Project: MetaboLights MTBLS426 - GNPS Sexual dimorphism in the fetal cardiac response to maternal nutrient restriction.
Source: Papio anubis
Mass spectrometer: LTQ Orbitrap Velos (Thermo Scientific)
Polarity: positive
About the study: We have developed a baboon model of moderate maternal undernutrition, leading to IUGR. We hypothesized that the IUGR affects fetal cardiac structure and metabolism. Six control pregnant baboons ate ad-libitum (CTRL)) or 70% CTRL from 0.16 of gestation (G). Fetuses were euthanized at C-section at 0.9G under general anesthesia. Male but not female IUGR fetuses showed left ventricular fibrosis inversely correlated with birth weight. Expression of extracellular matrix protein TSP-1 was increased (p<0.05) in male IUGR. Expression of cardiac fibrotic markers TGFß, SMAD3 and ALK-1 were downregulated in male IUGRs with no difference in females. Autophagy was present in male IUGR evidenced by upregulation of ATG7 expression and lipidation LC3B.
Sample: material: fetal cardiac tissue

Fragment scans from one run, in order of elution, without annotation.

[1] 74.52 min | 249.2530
MZ 118.1549, ab 24
MZ 132.0985, ab 100
MZ 231.2741, ab 12

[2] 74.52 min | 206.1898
MZ 205.1693, ab 1
MZ 205.9737, ab 14
MZ 206.0534, ab 1
MZ 206.0813, ab 1
MZ 206.0960, ab 2
MZ 206.1179, ab 5
MZ 206.1324, ab 2
MZ 206.1534, ab 14
MZ 206.1900, ab 100

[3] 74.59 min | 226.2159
MZ 72.1068, ab 13
MZ 100.1275, ab 16
MZ 127.1579, ab 8
MZ 149.1649, ab 11
MZ 166.1301, ab 52
MZ 184.2284, ab 6
MZ 185.0191, ab 11
MZ 191.2130, ab 6
MZ 208.2166, ab 100
MZ 209.2574, ab 16

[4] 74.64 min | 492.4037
MZ 143.9807, ab 6
MZ 270.2580, ab 12
MZ 397.3731, ab 6
MZ 402.4501, ab 6
MZ 432.3263, ab 24
MZ 433.4072, ab 11
MZ 434.3962, ab 8
MZ 447.4792, ab 43
MZ 474.4347, ab 100
MZ 475.4936, ab 28

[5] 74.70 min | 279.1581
MZ 95.0851, ab 38
MZ 109.1019, ab 42
MZ 149.0232, ab 100
MZ 163.0762, ab 30
MZ 201.0489, ab 33
MZ 244.9389, ab 27
MZ 245.1597, ab 27
MZ 261.2192, ab 39

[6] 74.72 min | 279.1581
MZ 139.1073, ab 5
MZ 141.0799, ab 5
MZ 148.9755, ab 24
MZ 167.0091, ab 50
MZ 191.1391, ab 5
MZ 205.0374, ab 100
MZ 221.1922, ab 5
MZ 233.2046, ab 12
MZ 261.2910, ab 64

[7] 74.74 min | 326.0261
MZ 183.1026, ab 16
MZ 263.2216, ab 15
MZ 266.2807, ab 100
MZ 267.2867, ab 39
MZ 268.2437, ab 15
MZ 270.2052, ab 18
MZ 290.2604, ab 32
MZ 307.3743, ab 53
MZ 309.3614, ab 59
MZ 317.7701, ab 16

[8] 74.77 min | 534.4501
MZ 227.2211, ab 8
MZ 474.3962, ab 21
MZ 475.5516, ab 22
MZ 476.4230, ab 17
MZ 477.5284, ab 10
MZ 492.9196, ab 15
MZ 498.4577, ab 7
MZ 499.5993, ab 16
MZ 516.6275, ab 100
MZ 517.5695, ab 54

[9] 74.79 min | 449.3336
MZ 85.0903, ab 17
MZ 99.0817, ab 15
MZ 141.0701, ab 33
MZ 142.1312, ab 50
MZ 290.1353, ab 47
MZ 291.2322, ab 54
MZ 308.3005, ab 14
MZ 309.2385, ab 14
MZ 389.3674, ab 18
MZ 431.3938, ab 100

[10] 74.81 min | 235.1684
MZ 118.0630, ab 93
MZ 165.1772, ab 10
MZ 175.1180, ab 36
MZ 177.1349, ab 14
MZ 179.1339, ab 13
MZ 191.1661, ab 12
MZ 193.0800, ab 53
MZ 207.1661, ab 18
MZ 217.1951, ab 100
MZ 218.1277, ab 14

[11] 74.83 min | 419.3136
MZ 85.0964, ab 22
MZ 127.0415, ab 52
MZ 148.9396, ab 38
MZ 265.2683, ab 18
MZ 275.1649, ab 79
MZ 289.1800, ab 14
MZ 293.2292, ab 22
MZ 383.4339, ab 12
MZ 401.4624, ab 100
MZ 402.2924, ab 39

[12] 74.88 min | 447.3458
MZ 85.0453, ab 24
MZ 99.0160, ab 21
MZ 141.0181, ab 77
MZ 149.0283, ab 9
MZ 289.0879, ab 100
MZ 307.1416, ab 37
MZ 429.5065, ab 4

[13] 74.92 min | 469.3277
MZ 213.1198, ab 14
MZ 239.2575, ab 10
MZ 329.2324, ab 23
MZ 409.3874, ab 100
MZ 410.3233, ab 10
MZ 411.3500, ab 12
MZ 433.4109, ab 8
MZ 450.9073, ab 21
MZ 452.4914, ab 87
MZ 460.8199, ab 15

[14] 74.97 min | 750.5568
MZ 361.3306, ab 25
MZ 390.3409, ab 85
MZ 479.5052, ab 31
MZ 564.6700, ab 29
MZ 687.1030, ab 45
MZ 690.8417, ab 61
MZ 692.8333, ab 37
MZ 732.0389, ab 90
MZ 732.8690, ab 98
MZ 733.8445, ab 100

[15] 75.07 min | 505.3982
MZ 379.3698, ab 14
MZ 420.3952, ab 17
MZ 431.4374, ab 15
MZ 445.4362, ab 66
MZ 457.3899, ab 15
MZ 469.5022, ab 27
MZ 477.5763, ab 22
MZ 488.5480, ab 100
MZ 496.3355, ab 19
MZ 497.0990, ab 24

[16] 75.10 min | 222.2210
MZ 138.0221, ab 1
MZ 161.9274, ab 3
MZ 162.0582, ab 2
MZ 162.9248, ab 15
MZ 164.9574, ab 7
MZ 180.0683, ab 5
MZ 180.1004, ab 1
MZ 180.9354, ab 1
MZ 204.1377, ab 5
MZ 222.2212, ab 100

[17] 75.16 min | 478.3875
MZ 308.3004, ab 11
MZ 418.3466, ab 22
MZ 419.3336, ab 22
MZ 420.3495, ab 22
MZ 421.3644, ab 23
MZ 435.2351, ab 11
MZ 436.4175, ab 16
MZ 459.4628, ab 13
MZ 460.4360, ab 100
MZ 461.3600, ab 87

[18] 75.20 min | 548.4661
MZ 305.1906, ab 21
MZ 306.3209, ab 15
MZ 418.3907, ab 16
MZ 474.8928, ab 25
MZ 475.5239, ab 63
MZ 488.6848, ab 33
MZ 489.4511, ab 22
MZ 530.5006, ab 81
MZ 531.5118, ab 100
MZ 539.9619, ab 48

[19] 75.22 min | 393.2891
MZ 149.0078, ab 28
MZ 150.1638, ab 18
MZ 262.9198, ab 10
MZ 279.3275, ab 17
MZ 281.2120, ab 32
MZ 333.2140, ab 22
MZ 335.3136, ab 11
MZ 357.3582, ab 13
MZ 375.3941, ab 100
MZ 376.4178, ab 18

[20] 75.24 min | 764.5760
MZ 493.5325, ab 74
MZ 507.4962, ab 20
MZ 575.6850, ab 26
MZ 623.6216, ab 84
MZ 679.5255, ab 19
MZ 705.6426, ab 37
MZ 707.2908, ab 19
MZ 720.8608, ab 21
MZ 746.7426, ab 100
MZ 747.7486, ab 93

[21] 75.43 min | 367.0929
MZ 204.7976, ab 92
MZ 209.8604, ab 65
MZ 224.9790, ab 85
MZ 253.8465, ab 69
MZ 272.2243, ab 78
MZ 274.1630, ab 83
MZ 280.7661, ab 73
MZ 283.2715, ab 68
MZ 349.2230, ab 97
MZ 349.3049, ab 100

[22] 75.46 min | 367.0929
MZ 235.2148, ab 4
MZ 283.3342, ab 5
MZ 293.2698, ab 6
MZ 307.0342, ab 17
MZ 308.9875, ab 100
MZ 325.2373, ab 5
MZ 331.3239, ab 14
MZ 340.1564, ab 41
MZ 349.1860, ab 92
MZ 350.3845, ab 6

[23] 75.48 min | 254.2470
MZ 112.0748, ab 21
MZ 137.1084, ab 26
MZ 169.8231, ab 15
MZ 176.1469, ab 19
MZ 180.2332, ab 32
MZ 194.2241, ab 42
MZ 196.1440, ab 49
MZ 212.1690, ab 68
MZ 218.2204, ab 16
MZ 236.2906, ab 100

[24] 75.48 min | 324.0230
MZ 222.9763, ab 16
MZ 264.0029, ab 44
MZ 264.9867, ab 100

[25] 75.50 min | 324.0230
MZ 123.0588, ab 15
MZ 183.1778, ab 9
MZ 263.2347, ab 20
MZ 264.2178, ab 66
MZ 265.1131, ab 27
MZ 278.2634, ab 11
MZ 282.2844, ab 17
MZ 289.2029, ab 8
MZ 306.3485, ab 100
MZ 307.3322, ab 53

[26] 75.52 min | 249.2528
MZ 118.0803, ab 32
MZ 132.0482, ab 100
MZ 133.0906, ab 4
MZ 231.2200, ab 13

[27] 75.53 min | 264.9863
MZ 221.9926, ab 17
MZ 222.9765, ab 100
MZ 223.9778, ab 77
MZ 224.9786, ab 40
MZ 247.9710, ab 5
MZ 264.9859, ab 33

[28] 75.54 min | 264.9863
MZ 132.1006, ab 19
MZ 133.1391, ab 14
MZ 149.1228, ab 10
MZ 165.0833, ab 8
MZ 177.0953, ab 6
MZ 205.1348, ab 16
MZ 209.1366, ab 8
MZ 219.2751, ab 16
MZ 246.2146, ab 7
MZ 247.2029, ab 100

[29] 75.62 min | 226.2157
MZ 72.0888, ab 17
MZ 123.0763, ab 14
MZ 140.0227, ab 8
MZ 155.0452, ab 10
MZ 166.0958, ab 88
MZ 181.1657, ab 9
MZ 184.1278, ab 32
MZ 198.1059, ab 9
MZ 208.1752, ab 100
MZ 209.2241, ab 9

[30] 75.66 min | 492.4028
MZ 270.2959, ab 13
MZ 392.8509, ab 15
MZ 432.2632, ab 26
MZ 433.3534, ab 33
MZ 434.3890, ab 19
MZ 457.3976, ab 18
MZ 460.3802, ab 19
MZ 474.4530, ab 100
MZ 475.5331, ab 55
MZ 483.9943, ab 23

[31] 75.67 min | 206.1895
MZ 205.9736, ab 15
MZ 206.0779, ab 1
MZ 206.1178, ab 4
MZ 206.1321, ab 1
MZ 206.1530, ab 12
MZ 206.1900, ab 100
MZ 206.2488, ab 1

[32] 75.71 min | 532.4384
MZ 273.1635, ab 21
MZ 346.3485, ab 19
MZ 364.3407, ab 12
MZ 473.4944, ab 18
MZ 474.7088, ab 19
MZ 490.3391, ab 11
MZ 496.4403, ab 20
MZ 497.2699, ab 11
MZ 514.5614, ab 87
MZ 515.4932, ab 100

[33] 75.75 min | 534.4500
MZ 374.4432, ab 7
MZ 447.4705, ab 7
MZ 471.5243, ab 11
MZ 472.5552, ab 9
MZ 474.4495, ab 19
MZ 476.4176, ab 17
MZ 477.3347, ab 15
MZ 516.4992, ab 100
MZ 517.5996, ab 61
MZ 525.3313, ab 10

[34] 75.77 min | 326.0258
MZ 137.1092, ab 12
MZ 238.3023, ab 10
MZ 252.3143, ab 14
MZ 266.1573, ab 60
MZ 267.1264, ab 36
MZ 284.3030, ab 23
MZ 298.2561, ab 14
MZ 307.3808, ab 29
MZ 308.3001, ab 100
MZ 309.3170, ab 48

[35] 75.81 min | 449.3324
MZ 99.0987, ab 14
MZ 141.1326, ab 41
MZ 142.0629, ab 39
MZ 289.0224, ab 14
MZ 290.1407, ab 48
MZ 291.1649, ab 43
MZ 309.2292, ab 21
MZ 391.2820, ab 27
MZ 413.4469, ab 16
MZ 431.4400, ab 100

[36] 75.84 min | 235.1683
MZ 83.0695, ab 7
MZ 94.9384, ab 6
MZ 118.1341, ab 100
MZ 137.1332, ab 7
MZ 175.2231, ab 13
MZ 176.0604, ab 7
MZ 189.1492, ab 15
MZ 193.0915, ab 40
MZ 207.1298, ab 18
MZ 217.2284, ab 98

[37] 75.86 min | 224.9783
MZ 111.1131, ab 5
MZ 126.9985, ab 5
MZ 137.1395, ab 7
MZ 165.1909, ab 10
MZ 167.0867, ab 6
MZ 179.0922, ab 30
MZ 183.9916, ab 11
MZ 189.1945, ab 11
MZ 197.1229, ab 10
MZ 207.1577, ab 100

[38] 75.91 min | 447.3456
MZ 85.0685, ab 25
MZ 99.0406, ab 19
MZ 141.0612, ab 85
MZ 148.9618, ab 7
MZ 289.1090, ab 100
MZ 307.2971, ab 36

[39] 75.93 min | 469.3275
MZ 157.0841, ab 9
MZ 213.1201, ab 12
MZ 329.3161, ab 53
MZ 409.3394, ab 78
MZ 410.4288, ab 19
MZ 411.3920, ab 14
MZ 427.4178, ab 12
MZ 451.5421, ab 86
MZ 452.4874, ab 100
MZ 460.7721, ab 17

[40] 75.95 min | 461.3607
MZ 85.0947, ab 41
MZ 99.0965, ab 36
MZ 141.0575, ab 65
MZ 155.0900, ab 61
MZ 289.0882, ab 100
MZ 303.1521, ab 94
MZ 307.2441, ab 44
MZ 321.3867, ab 35
MZ 401.2585, ab 30
MZ 443.5035, ab 52

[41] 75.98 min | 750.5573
MZ 390.2613, ab 51
MZ 463.3866, ab 14
MZ 602.7635, ab 14
MZ 652.7145, ab 12
MZ 690.5694, ab 15
MZ 692.5309, ab 22
MZ 707.6575, ab 11
MZ 714.7594, ab 11
MZ 732.8041, ab 100
MZ 733.7492, ab 12

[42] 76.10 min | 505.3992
MZ 362.9355, ab 6
MZ 417.3872, ab 7
MZ 429.2808, ab 7
MZ 445.3812, ab 24
MZ 446.9051, ab 10
MZ 459.5109, ab 7
MZ 469.4978, ab 7
MZ 487.5039, ab 100
MZ 496.2888, ab 13
MZ 497.5459, ab 9

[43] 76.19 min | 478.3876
MZ 341.3752, ab 20
MZ 417.3449, ab 12
MZ 418.3991, ab 36
MZ 419.3088, ab 33
MZ 420.4547, ab 26
MZ 432.3286, ab 27
MZ 436.3792, ab 17
MZ 459.8933, ab 14
MZ 460.5609, ab 100
MZ 461.4677, ab 46

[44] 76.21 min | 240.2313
MZ 86.1163, ab 28
MZ 100.0528, ab 39
MZ 180.1613, ab 60
MZ 181.1241, ab 82
MZ 182.0009, ab 59
MZ 197.2343, ab 20
MZ 198.0906, ab 20
MZ 204.2026, ab 20
MZ 222.1636, ab 100
MZ 223.1278, ab 31

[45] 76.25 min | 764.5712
MZ 493.4590, ab 60
MZ 521.6614, ab 28
MZ 623.6578, ab 78
MZ 686.9780, ab 22
MZ 705.6671, ab 50
MZ 728.8282, ab 43
MZ 732.7175, ab 23
MZ 746.5487, ab 100
MZ 747.2807, ab 61
MZ 747.9290, ab 49

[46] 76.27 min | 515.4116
MZ 142.8929, ab 11
MZ 329.2581, ab 100
MZ 347.3232, ab 12
MZ 497.5562, ab 7

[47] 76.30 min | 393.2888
MZ 149.0293, ab 33
MZ 149.9904, ab 29
MZ 279.1635, ab 31
MZ 280.2157, ab 18
MZ 281.2011, ab 21
MZ 333.1529, ab 29
MZ 335.2333, ab 18
MZ 347.3140, ab 17
MZ 375.4118, ab 100
MZ 376.2879, ab 39

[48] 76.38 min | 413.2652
MZ 129.0207, ab 10
MZ 269.2187, ab 14
MZ 301.1490, ab 100
MZ 302.3082, ab 17
MZ 353.2276, ab 24
MZ 355.1840, ab 19
MZ 394.8579, ab 15
MZ 395.4858, ab 72
MZ 396.3845, ab 15
MZ 404.1606, ab 11

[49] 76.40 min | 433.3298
MZ 127.1130, ab 72
MZ 141.1087, ab 79
MZ 149.0168, ab 26
MZ 275.1136, ab 98
MZ 289.1505, ab 100
MZ 293.1637, ab 27
MZ 307.2221, ab 40
MZ 320.9542, ab 37
MZ 415.4516, ab 63
MZ 416.3778, ab 73

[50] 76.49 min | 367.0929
MZ 109.1008, ab 55
MZ 137.1073, ab 48
MZ 171.9741, ab 46
MZ 181.0238, ab 100
MZ 194.2360, ab 40
MZ 224.8913, ab 50
MZ 239.1986, ab 40
MZ 309.1270, ab 42
MZ 349.3583, ab 41
MZ 367.0970, ab 47

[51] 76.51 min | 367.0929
MZ 309.0534, ab 100
MZ 331.3347, ab 6
MZ 340.1617, ab 26
MZ 349.3013, ab 47

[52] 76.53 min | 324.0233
MZ 209.1421, ab 16
MZ 264.0988, ab 19
MZ 265.0348, ab 15
MZ 266.2000, ab 21
MZ 278.2709, ab 14
MZ 279.3175, ab 15
MZ 282.1821, ab 28
MZ 305.3434, ab 40
MZ 306.3150, ab 100
MZ 307.2592, ab 22

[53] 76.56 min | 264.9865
MZ 221.9922, ab 13
MZ 222.9766, ab 100
MZ 223.9780, ab 78
MZ 224.9786, ab 39
MZ 264.9862, ab 37

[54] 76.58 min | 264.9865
MZ 88.0985, ab 14
MZ 95.0811, ab 17
MZ 111.1344, ab 21
MZ 177.2206, ab 24
MZ 205.1929, ab 58
MZ 206.1569, ab 24
MZ 207.1334, ab 29
MZ 219.2413, ab 100
MZ 223.2168, ab 43
MZ 229.2415, ab 25

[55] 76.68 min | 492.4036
MZ 270.2240, ab 18
MZ 393.0218, ab 21
MZ 432.4879, ab 22
MZ 434.3809, ab 25
MZ 447.3914, ab 16
MZ 450.3113, ab 10
MZ 456.2900, ab 11
MZ 474.4385, ab 100
MZ 475.3904, ab 70
MZ 483.9125, ab 11

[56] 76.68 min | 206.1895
MZ 164.9936, ab 1
MZ 186.0862, ab 1
MZ 206.1901, ab 100

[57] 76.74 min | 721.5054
MZ 405.2822, ab 18
MZ 479.5709, ab 18
MZ 575.4888, ab 23
MZ 661.9832, ab 51
MZ 664.4366, ab 21
MZ 679.5696, ab 47
MZ 703.0640, ab 18
MZ 703.7947, ab 100
MZ 704.7769, ab 51
MZ 706.8438, ab 21

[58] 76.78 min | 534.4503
MZ 422.3505, ab 9
MZ 440.4044, ab 8
MZ 472.5086, ab 8
MZ 474.5554, ab 18
MZ 476.5020, ab 31
MZ 488.6593, ab 11
MZ 492.3031, ab 13
MZ 499.8303, ab 10
MZ 516.5713, ab 100
MZ 517.4801, ab 36

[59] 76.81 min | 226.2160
MZ 86.1062, ab 27
MZ 140.1103, ab 14
MZ 156.1913, ab 9
MZ 166.1498, ab 46
MZ 167.1249, ab 13
MZ 167.9461, ab 9
MZ 168.8400, ab 9
MZ 180.1128, ab 9
MZ 208.1932, ab 100
MZ 209.1147, ab 17

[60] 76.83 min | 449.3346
MZ 141.1416, ab 31
MZ 142.0369, ab 21
MZ 289.1511, ab 12
MZ 290.2687, ab 30
MZ 291.2432, ab 36
MZ 309.2732, ab 19
MZ 389.2979, ab 13
MZ 391.2964, ab 26
MZ 431.4018, ab 100
MZ 432.4937, ab 10

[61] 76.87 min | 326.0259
MZ 263.2806, ab 16
MZ 265.2307, ab 18
MZ 266.1750, ab 100
MZ 267.0872, ab 56
MZ 280.3118, ab 34
MZ 283.2563, ab 14
MZ 284.1716, ab 36
MZ 290.3377, ab 21
MZ 291.2821, ab 18
MZ 309.2221, ab 32

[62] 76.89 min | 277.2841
MZ 132.0828, ab 31
MZ 146.1060, ab 100
MZ 189.1844, ab 5
MZ 217.2422, ab 5
MZ 219.0614, ab 8
MZ 221.1355, ab 5
MZ 235.2318, ab 5
MZ 249.1483, ab 6
MZ 259.2205, ab 21
MZ 260.2996, ab 7

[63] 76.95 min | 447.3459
MZ 99.0422, ab 20
MZ 141.0307, ab 84
MZ 148.9140, ab 8
MZ 289.1034, ab 100
MZ 307.1737, ab 36
MZ 429.4391, ab 5

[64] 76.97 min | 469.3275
MZ 329.1868, ab 31
MZ 409.2852, ab 61
MZ 410.3891, ab 11
MZ 411.3840, ab 17
MZ 427.3094, ab 14
MZ 433.3572, ab 7
MZ 439.9595, ab 5
MZ 451.4481, ab 67
MZ 452.4230, ab 100
MZ 460.6583, ab 12

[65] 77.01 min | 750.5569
MZ 366.4533, ab 15
MZ 390.3142, ab 63
MZ 609.7251, ab 25
MZ 626.7781, ab 16
MZ 665.4609, ab 16
MZ 690.6965, ab 36
MZ 715.6314, ab 25
MZ 732.8200, ab 100
MZ 733.6234, ab 33
MZ 734.3473, ab 14

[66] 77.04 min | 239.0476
MZ 133.0837, ab 12
MZ 163.1857, ab 7
MZ 177.2080, ab 10
MZ 179.0573, ab 100
MZ 193.0908, ab 6
MZ 197.1492, ab 19
MZ 211.2045, ab 5
MZ 220.2133, ab 11
MZ 221.1839, ab 45
MZ 222.1141, ab 9

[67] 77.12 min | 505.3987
MZ 177.2108, ab 6
MZ 311.2469, ab 7
MZ 391.7079, ab 6
MZ 419.3137, ab 6
MZ 445.3643, ab 26
MZ 446.3706, ab 6
MZ 447.3110, ab 24
MZ 487.4935, ab 100
MZ 488.4662, ab 33
MZ 497.1237, ab 24

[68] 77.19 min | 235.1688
MZ 118.0686, ab 100
MZ 175.2076, ab 5
MZ 193.1231, ab 34
MZ 207.1369, ab 8
MZ 217.1331, ab 27

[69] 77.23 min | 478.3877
MZ 348.2661, ab 13
MZ 393.2011, ab 15
MZ 418.3933, ab 27
MZ 419.3237, ab 33
MZ 420.5039, ab 25
MZ 421.3689, ab 25
MZ 443.2800, ab 11
MZ 450.4240, ab 10
MZ 460.3466, ab 100
MZ 461.3985, ab 62

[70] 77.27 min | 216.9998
MZ 59.0360, ab 30
MZ 88.9527, ab 13
MZ 115.0304, ab 12
MZ 157.0693, ab 41
MZ 158.0286, ab 15
MZ 172.0312, ab 17
MZ 173.0818, ab 33
MZ 178.9550, ab 12
MZ 189.2087, ab 17
MZ 199.0969, ab 100

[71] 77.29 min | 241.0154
MZ 155.1535, ab 9
MZ 179.2300, ab 5
MZ 180.1684, ab 9
MZ 181.0786, ab 97
MZ 181.9757, ab 80
MZ 183.2216, ab 13
MZ 199.1078, ab 12
MZ 213.1494, ab 5
MZ 223.2032, ab 100
MZ 224.1345, ab 7

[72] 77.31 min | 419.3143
MZ 127.0706, ab 35
MZ 148.9950, ab 37
MZ 275.0464, ab 100
MZ 293.1641, ab 16
MZ 361.1971, ab 14
MZ 363.2081, ab 17
MZ 377.2462, ab 13
MZ 391.1581, ab 12
MZ 401.3512, ab 85
MZ 402.3521, ab 27

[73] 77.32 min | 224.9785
MZ 138.0003, ab 6
MZ 162.0004, ab 3
MZ 164.9224, ab 2
MZ 166.9572, ab 19
MZ 166.9785, ab 1
MZ 179.0268, ab 7
MZ 183.1126, ab 3
MZ 196.9658, ab 2
MZ 197.0367, ab 1
MZ 224.9787, ab 100

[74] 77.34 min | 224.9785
MZ 124.0202, ab 9
MZ 135.1718, ab 11
MZ 161.2096, ab 22
MZ 165.1540, ab 24
MZ 179.1230, ab 100
MZ 183.1081, ab 23
MZ 184.0408, ab 10
MZ 201.9401, ab 10
MZ 207.1741, ab 76
MZ 208.1690, ab 20

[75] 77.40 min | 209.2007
MZ 149.0781, ab 88
MZ 153.0906, ab 18
MZ 161.1357, ab 14
MZ 166.1756, ab 23
MZ 167.0682, ab 33
MZ 168.0650, ab 16
MZ 173.1427, ab 22
MZ 182.1073, ab 45
MZ 191.0914, ab 100
MZ 192.1720, ab 15

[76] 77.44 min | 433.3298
MZ 85.0835, ab 36
MZ 127.1299, ab 45
MZ 141.0515, ab 72
MZ 275.2026, ab 65
MZ 289.1164, ab 100
MZ 293.2468, ab 25
MZ 320.9793, ab 42
MZ 375.2924, ab 42
MZ 415.3746, ab 83
MZ 416.4006, ab 28

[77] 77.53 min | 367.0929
MZ 91.0554, ab 22
MZ 95.0131, ab 23
MZ 98.9360, ab 23
MZ 126.0899, ab 21
MZ 181.0239, ab 100
MZ 207.9654, ab 25
MZ 281.9135, ab 29
MZ 309.1337, ab 32
MZ 349.2634, ab 21
MZ 349.3109, ab 33

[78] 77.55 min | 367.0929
MZ 267.1235, ab 4
MZ 305.2999, ab 6
MZ 307.0465, ab 24
MZ 308.1793, ab 11
MZ 309.0220, ab 100
MZ 325.3016, ab 4
MZ 331.2705, ab 14
MZ 340.1332, ab 32
MZ 349.2522, ab 47
MZ 350.3363, ab 7

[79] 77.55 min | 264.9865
MZ 181.0236, ab 4
MZ 207.0030, ab 6
MZ 221.9929, ab 13
MZ 222.9767, ab 100
MZ 223.9781, ab 77
MZ 224.9788, ab 39
MZ 247.9713, ab 4
MZ 264.9863, ab 66

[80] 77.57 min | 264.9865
MZ 132.1631, ab 34
MZ 133.1385, ab 36
MZ 134.1520, ab 15
MZ 150.0958, ab 11
MZ 177.1559, ab 9
MZ 181.0720, ab 14
MZ 219.1013, ab 11
MZ 246.2463, ab 21
MZ 247.1651, ab 100
MZ 248.2060, ab 10

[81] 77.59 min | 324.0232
MZ 178.0608, ab 11
MZ 264.0476, ab 26
MZ 265.0684, ab 30
MZ 266.1172, ab 21
MZ 278.2207, ab 8
MZ 282.1195, ab 13
MZ 287.2848, ab 8
MZ 305.2198, ab 12
MZ 306.2951, ab 100
MZ 307.3082, ab 24

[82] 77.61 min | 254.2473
MZ 173.0233, ab 8
MZ 194.0914, ab 27
MZ 195.2440, ab 16
MZ 196.2038, ab 19
MZ 212.2234, ab 15
MZ 213.2525, ab 12
MZ 226.2267, ab 10
MZ 235.2397, ab 15
MZ 236.2475, ab 100
MZ 237.2052, ab 47

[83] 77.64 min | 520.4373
MZ 435.2166, ab 9
MZ 460.2142, ab 20
MZ 461.4159, ab 16
MZ 462.3219, ab 14
MZ 478.3552, ab 9
MZ 485.5080, ab 10
MZ 502.5346, ab 48
MZ 503.5058, ab 100
MZ 504.2184, ab 7
MZ 511.9493, ab 8

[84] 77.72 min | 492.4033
MZ 322.3158, ab 8
MZ 355.3670, ab 9
MZ 407.2701, ab 8
MZ 433.3245, ab 11
MZ 434.5029, ab 35
MZ 446.4575, ab 11
MZ 447.5387, ab 34
MZ 450.5436, ab 18
MZ 474.4708, ab 100
MZ 475.5721, ab 47

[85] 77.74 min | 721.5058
MZ 595.3394, ab 20
MZ 637.3702, ab 13
MZ 661.5029, ab 26
MZ 662.7144, ab 14
MZ 663.7877, ab 20
MZ 674.4322, ab 14
MZ 678.9261, ab 15
MZ 685.8016, ab 24
MZ 703.5812, ab 100
MZ 704.6544, ab 22

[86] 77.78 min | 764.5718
MZ 184.1471, ab 13
MZ 581.5448, ab 16
MZ 618.8484, ab 15
MZ 623.6550, ab 90
MZ 662.6673, ab 15
MZ 704.8447, ab 35
MZ 705.6288, ab 17
MZ 706.7817, ab 15
MZ 746.7999, ab 100
MZ 747.7042, ab 42

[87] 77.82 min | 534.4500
MZ 449.0240, ab 9
MZ 471.1573, ab 9
MZ 474.4171, ab 51
MZ 475.3781, ab 17
MZ 476.3089, ab 20
MZ 498.7007, ab 20
MZ 499.5311, ab 14
MZ 516.5623, ab 100
MZ 517.4857, ab 56
MZ 525.8040, ab 11

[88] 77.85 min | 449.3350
MZ 85.1132, ab 19
MZ 141.1114, ab 44
MZ 142.1610, ab 35
MZ 290.2454, ab 45
MZ 291.2757, ab 25
MZ 308.2896, ab 12
MZ 309.3039, ab 13
MZ 389.2389, ab 25
MZ 391.2563, ab 38
MZ 431.4300, ab 100

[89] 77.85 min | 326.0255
MZ 223.9779, ab 7
MZ 224.9786, ab 34
MZ 266.0052, ab 40
MZ 266.9891, ab 100

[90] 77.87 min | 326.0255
MZ 265.9908, ab 100
MZ 267.2591, ab 28
MZ 268.1744, ab 17
MZ 270.2971, ab 18
MZ 280.0538, ab 22
MZ 284.3036, ab 13
MZ 290.2549, ab 24
MZ 307.2321, ab 31
MZ 308.2014, ab 79
MZ 309.2063, ab 14

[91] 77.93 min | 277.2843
MZ 132.1603, ab 39
MZ 146.0823, ab 100
MZ 155.1023, ab 4
MZ 193.1938, ab 4
MZ 217.0369, ab 4
MZ 218.7541, ab 7
MZ 221.1311, ab 5
MZ 235.1754, ab 10
MZ 250.0037, ab 5
MZ 260.1000, ab 10

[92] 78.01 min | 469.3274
MZ 329.1271, ab 68
MZ 330.3258, ab 12
MZ 395.3104, ab 10
MZ 409.1518, ab 60
MZ 411.2827, ab 31
MZ 423.3572, ab 12
MZ 427.3431, ab 21
MZ 433.4153, ab 15
MZ 451.3701, ab 47
MZ 452.3761, ab 100

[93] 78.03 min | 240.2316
MZ 100.1369, ab 23
MZ 133.0975, ab 16
MZ 141.1353, ab 11
MZ 150.0146, ab 12
MZ 180.1602, ab 42
MZ 181.1641, ab 100
MZ 181.9646, ab 60
MZ 198.1386, ab 14
MZ 200.2198, ab 17
MZ 222.1942, ab 33

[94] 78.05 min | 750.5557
MZ 364.3390, ab 22
MZ 390.3149, ab 53
MZ 493.7195, ab 13
MZ 521.6813, ab 16
MZ 665.6016, ab 14
MZ 691.2086, ab 21
MZ 692.6794, ab 22
MZ 707.7589, ab 14
MZ 716.0015, ab 14
MZ 732.8380, ab 100

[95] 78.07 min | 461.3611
MZ 99.1377, ab 35
MZ 141.0892, ab 67
MZ 155.0923, ab 43
MZ 289.1459, ab 100
MZ 303.1505, ab 59
MZ 307.3437, ab 36
MZ 321.3333, ab 27
MZ 401.4228, ab 27
MZ 403.3068, ab 60
MZ 443.4693, ab 62

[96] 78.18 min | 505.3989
MZ 289.2546, ab 6
MZ 445.4217, ab 20
MZ 446.3081, ab 21
MZ 447.3150, ab 24
MZ 448.4261, ab 7
MZ 464.0601, ab 8
MZ 469.4917, ab 16
MZ 487.4258, ab 100
MZ 488.4469, ab 30
MZ 497.4555, ab 11

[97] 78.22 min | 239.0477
MZ 137.0651, ab 7
MZ 178.0462, ab 5
MZ 179.0360, ab 70
MZ 181.1414, ab 13
MZ 193.2095, ab 11
MZ 196.1818, ab 5
MZ 197.0779, ab 18
MZ 203.2575, ab 12
MZ 221.1296, ab 100
MZ 222.1254, ab 5

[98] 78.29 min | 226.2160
MZ 86.0936, ab 19
MZ 141.1264, ab 18
MZ 165.1207, ab 16
MZ 166.0957, ab 100
MZ 167.1848, ab 77
MZ 180.2332, ab 50
MZ 181.0630, ab 47
MZ 184.0742, ab 30
MZ 186.1022, ab 27
MZ 208.1851, ab 100

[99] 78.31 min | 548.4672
MZ 306.2476, ab 30
MZ 461.3943, ab 25
MZ 463.0032, ab 19
MZ 475.3522, ab 100
MZ 488.1102, ab 20
MZ 489.3312, ab 39
MZ 490.2155, ab 39
MZ 530.6286, ab 65
MZ 531.5199, ab 84
MZ 540.3740, ab 33

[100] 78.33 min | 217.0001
MZ 129.0419, ab 6
MZ 147.0006, ab 13
MZ 155.0476, ab 38
MZ 157.1886, ab 100
MZ 158.0298, ab 16
MZ 159.1575, ab 6
MZ 173.0295, ab 25
MZ 173.9686, ab 9
MZ 175.1190, ab 25
MZ 199.1599, ab 64
